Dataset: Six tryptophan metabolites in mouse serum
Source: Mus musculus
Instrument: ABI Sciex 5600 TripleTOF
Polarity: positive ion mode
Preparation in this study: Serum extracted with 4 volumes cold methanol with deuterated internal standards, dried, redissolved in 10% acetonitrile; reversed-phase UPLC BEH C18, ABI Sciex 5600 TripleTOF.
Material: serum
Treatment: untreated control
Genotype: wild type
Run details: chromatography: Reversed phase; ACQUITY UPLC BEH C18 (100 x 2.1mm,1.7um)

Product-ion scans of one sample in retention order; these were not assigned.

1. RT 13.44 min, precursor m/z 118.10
{"mz_values": [58.0643, 59.0728, 76.9323, 72.9365, 61.9262, 59.9281, 55.9332, 57.9295], "intensity_values": [1000, 331, 315, 279, 196, 132, 71, 43]}

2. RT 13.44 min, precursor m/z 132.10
{"mz_values": [62.9286, 90.9030, 103.9571, 61.9256, 56.9326, 72.9346], "intensity_values": [1000, 268, 143, 111, 58, 44]}

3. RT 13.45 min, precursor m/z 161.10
{"mz_values": [73.9291, 161.0969, 91.0525, 133.0996, 77.0393, 145.0733, 78.9246, 133.0617, 79.0494, 72.9376, 57.9319, 146.0827, 105.0710], "intensity_values": [1000, 738, 693, 671, 596, 583, 344, 335, 259, 248, 221, 176, 99]}

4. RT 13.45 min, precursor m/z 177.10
{"mz_values": [135.9249, 94.9002, 149.0207, 91.0557, 101.0581, 98.9611, 131.0807, 159.0881, 57.9324, 121.0987, 121.0324, 117.9354, 72.9394, 79.0543, 93.0661, 77.0393, 160.0736, 59.9286, 69.0682, 67.0526], "intensity_values": [1000, 931, 610, 421, 273, 236, 194, 192, 182, 149, 149, 147, 145, 121, 98, 89, 86, 79, 56, 56]}

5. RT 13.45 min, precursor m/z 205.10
{"mz_values": [123.0789, 149.0210, 105.0653, 187.1124, 119.0832, 67.0554, 177.1608, 159.1152, 147.1113, 77.0375, 121.0995, 109.0964, 145.1022, 95.0830, 91.0566], "intensity_values": [1000, 369, 149, 132, 132, 109, 97, 92, 88, 85, 80, 76, 58, 47, 46]}

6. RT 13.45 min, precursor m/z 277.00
{"mz_values": [259.2085, 135.1224, 161.1274, 121.1023, 231.0861, 149.1339, 107.0797, 67.0612, 231.1741, 217.1537, 93.0685, 77.0354, 159.1135, 79.0574, 219.1687, 119.0832, 195.1253, 147.1130, 133.1044, 105.0666, 235.1745, 213.1681, 203.1774, 111.8745, 87.0461, 57.0674, 95.0878, 69.0665], "intensity_values": [1000, 979, 701, 608, 525, 518, 504, 452, 420, 407, 400, 394, 348, 307, 307, 301, 289, 251, 239, 212, 212, 202, 197, 146, 129, 104, 67, 57]}

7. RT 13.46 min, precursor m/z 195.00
{"mz_values": [167.0708, 95.0478, 121.0284, 77.0376, 149.0593, 93.0318, 123.0804, 65.0371, 67.0548, 139.0309, 177.1274, 136.0494, 177.1607, 51.0230], "intensity_values": [1000, 811, 667, 545, 312, 163, 154, 109, 80, 58, 52, 49, 48, 48]}

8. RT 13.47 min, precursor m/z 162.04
{"mz_values": [73.0279, 116.0714, 70.0630, 72.0406, 99.9657, 134.0720, 131.0743, 57.9404], "intensity_values": [1000, 895, 172, 118, 93, 64, 42, 42]}

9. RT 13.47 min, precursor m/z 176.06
{"mz_values": [160.1147, 92.9005, 147.0891, 120.0859, 100.9561, 93.8977, 84.9546, 68.9429, 161.1120], "intensity_values": [1000, 762, 719, 649, 397, 383, 364, 328, 251]}

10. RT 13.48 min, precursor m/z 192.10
{"mz_values": [118.0589, 149.0963], "intensity_values": [1000, 749]}

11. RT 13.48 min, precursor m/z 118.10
{"mz_values": [58.0652, 59.0748, 76.9325, 72.9369, 59.9311, 61.9263, 71.9294], "intensity_values": [1000, 283, 247, 178, 136, 116, 52]}

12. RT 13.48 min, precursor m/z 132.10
{"mz_values": [62.9287, 103.9554, 90.9030, 55.9333], "intensity_values": [1000, 265, 245, 113]}
